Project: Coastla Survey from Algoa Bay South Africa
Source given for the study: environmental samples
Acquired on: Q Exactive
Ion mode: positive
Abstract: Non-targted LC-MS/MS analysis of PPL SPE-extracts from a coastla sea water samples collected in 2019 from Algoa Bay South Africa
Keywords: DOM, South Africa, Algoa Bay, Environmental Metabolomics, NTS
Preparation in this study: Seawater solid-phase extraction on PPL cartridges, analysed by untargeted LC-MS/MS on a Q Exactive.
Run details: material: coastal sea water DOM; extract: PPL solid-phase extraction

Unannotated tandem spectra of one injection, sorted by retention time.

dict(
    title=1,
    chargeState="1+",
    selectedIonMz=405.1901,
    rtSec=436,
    m_z=[81.070,95.086,105.070,107.086,109.102,119.086,121.101,133.101,135.081,137.097,159.080,161.096,171.117,203.107,234.112,341.175,359.184,369.169,369.209,387.172,387.223,405.185],
    relInt=[18,20,18,27,18,19,17,17,19,17,31,18,19,20,22,28,22,20,22,38,35,100]
)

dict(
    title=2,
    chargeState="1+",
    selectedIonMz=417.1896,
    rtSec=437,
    m_z=[93.070,95.086,107.086,109.065,119.086,121.101,123.081,133.101,135.080,145.101,157.101,159.117,173.097,175.112,189.091,283.169,353.174,381.166,381.207,399.172,399.225,417.186],
    relInt=[16,16,26,19,22,17,18,22,21,24,16,16,15,16,18,16,25,21,18,32,28,100]
)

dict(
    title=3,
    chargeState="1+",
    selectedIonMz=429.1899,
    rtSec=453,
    m_z=[81.070,107.086,109.102,119.086,121.101,125.071,135.081,137.096,145.101,147.117,149.096,161.096,173.096,181.133,187.112,323.164,365.173,365.211,393.207,411.171,411.226,429.188],
    relInt=[11,14,10,13,10,9,12,9,10,11,11,9,9,20,9,11,9,10,9,18,17,100]
)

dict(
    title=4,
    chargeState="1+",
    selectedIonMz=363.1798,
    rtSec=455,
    m_z=[81.071,93.070,95.086,107.086,119.086,123.081,133.101,135.081,145.101,149.096,201.128,215.143,243.137,257.154,271.170,285.149,299.164,317.175,327.159,345.169,345.207,363.178],
    relInt=[24,18,19,22,21,18,24,18,18,16,18,19,22,18,24,20,31,28,26,47,22,100]
)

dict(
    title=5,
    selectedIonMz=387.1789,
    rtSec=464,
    m_z=[95.086,105.070,107.086,109.065,109.101,119.086,121.101,133.101,135.081,145.101,147.117,159.116,161.096,173.096,323.163,327.160,341.174,341.211,351.196,369.169,369.206,387.178],
    relInt=[9,7,9,7,7,10,6,8,9,7,8,6,9,7,7,7,11,9,7,18,10,100]
)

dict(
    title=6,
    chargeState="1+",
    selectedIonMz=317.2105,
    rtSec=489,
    m_z=[93.070,95.086,105.070,107.086,119.086,133.101,145.101,159.117,171.117,173.133,189.127,197.133,227.107,229.123,257.153,271.137,271.169,271.203,299.128,299.164,299.201,317.210],
    relInt=[16,16,13,15,19,15,21,16,14,16,14,14,24,15,14,15,21,20,15,23,31,100]
)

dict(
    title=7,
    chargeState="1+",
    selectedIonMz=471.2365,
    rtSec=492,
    m_z=[81.070,93.071,95.086,105.070,107.086,109.065,109.102,119.086,121.102,133.102,135.081,137.096,145.101,147.117,149.096,157.101,159.117,161.096,171.117,173.096,173.132,453.232],
    relInt=[91,59,99,86,93,69,100,61,93,81,69,67,80,73,74,73,76,66,81,74,66,73]
)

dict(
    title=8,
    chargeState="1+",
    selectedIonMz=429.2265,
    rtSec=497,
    m_z=[93.070,95.086,97.065,105.070,107.086,109.065,109.101,119.086,121.102,133.101,135.117,145.102,157.102,171.117,173.096,189.127,197.133,383.221,385.200,393.205,411.177,411.220],
    relInt=[63,67,43,56,72,43,56,82,66,89,43,57,46,53,46,43,42,42,49,50,74,100]
)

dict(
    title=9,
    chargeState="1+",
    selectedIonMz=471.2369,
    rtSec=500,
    m_z=[93.070,95.086,107.086,109.101,119.086,121.101,133.101,135.081,135.117,143.086,145.101,147.116,157.101,159.117,161.096,161.133,173.096,173.133,175.112,183.117,453.269,471.244],
    relInt=[15,13,21,12,14,18,19,16,12,12,20,12,13,20,13,13,13,15,12,12,12,100]
)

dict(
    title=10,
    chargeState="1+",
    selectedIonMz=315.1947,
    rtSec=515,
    m_z=[81.070,93.070,95.086,105.070,107.086,109.101,119.086,135.080,145.101,147.080,157.101,159.117,199.112,209.132,213.128,227.143,252.168,269.154,269.189,297.153,297.185,315.194],
    relInt=[8,7,5,5,8,6,9,5,7,10,5,8,7,6,5,6,6,8,9,10,10,100]
)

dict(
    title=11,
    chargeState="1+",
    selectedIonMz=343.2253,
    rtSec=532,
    m_z=[81.070,93.071,95.086,105.070,107.086,109.102,119.086,121.101,133.101,135.117,145.101,155.086,159.117,169.101,183.117,240.232,269.153,313.213,325.143,325.179,325.216,343.225],
    relInt=[6,7,8,6,5,6,5,5,8,5,6,5,6,7,5,11,5,7,5,7,9,100]
)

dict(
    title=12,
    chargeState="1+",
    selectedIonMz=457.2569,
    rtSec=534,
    m_z=[81.070,83.050,93.070,95.086,107.086,109.102,119.086,121.101,123.117,133.101,135.081,145.101,147.117,149.096,157.102,159.117,161.133,163.148,173.133,183.117,189.129,439.207],
    relInt=[52,58,71,83,82,67,100,88,50,54,56,95,78,54,48,73,65,49,52,63,50,82]
)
